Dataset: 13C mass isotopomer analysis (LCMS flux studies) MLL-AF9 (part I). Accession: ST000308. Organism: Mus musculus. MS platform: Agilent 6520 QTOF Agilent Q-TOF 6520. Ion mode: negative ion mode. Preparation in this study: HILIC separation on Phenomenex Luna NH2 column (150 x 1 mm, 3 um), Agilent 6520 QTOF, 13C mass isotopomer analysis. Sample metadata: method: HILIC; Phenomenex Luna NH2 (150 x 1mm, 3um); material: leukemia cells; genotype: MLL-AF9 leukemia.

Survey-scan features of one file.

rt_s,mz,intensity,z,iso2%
317,217.030,5.1e3,-,-
317,239.074,2.1e3,-,-
317,214.064,1.9e3,-,-
317,445.134,1.5e3,-,-
318,585.336,3.3e3,-,-
318,795.505,3.2e3,-,-
318,619.435,1.8e3,-,-
318,779.528,1.7e3,-,-
319,115.075,3.7e3,-,-
319,811.495,1.3e3,-,-
320,780.528,1.6e3,-,-
320,621.479,1.3e3,-,-
321,204.983,1.5e3,-,-
321,171.101,1.3e3,-,-
322,841.545,3.3e3,-,-
322,821.544,1.7e3,-,-
322,480.369,1.3e3,-,-
323,800.546,2.7e3,-,-
323,823.579,2.6e3,-,-
323,620.476,2.4e3,-,-
323,849.647,1.8e3,-,-
325,826.559,2.2e3,-,-
325,796.518,1.5e3,-,-
325,586.340,1.5e3,-,-
327,764.570,3.6e3,-,-
327,872.552,1.8e3,-,-
328,345.088,1.7e3,-,-
328,466.161,1.5e3,-,-
329,115.071,3.9e3,-,-
329,548.464,2.6e3,-,-
329,864.582,1.9e3,-,-
329,828.558,1.2e3,-,-
330,871.549,4.4e3,-,-
330,801.561,3.2e3,-,-
330,758.551,1.4e3,1,-
331,619.440,1.7e3,-,-
332,445.227,1.2e3,-,-
333,840.557,5.9e3,-,-
333,743.536,2.1e3,-,-
333,713.189,1.4e3,-,-
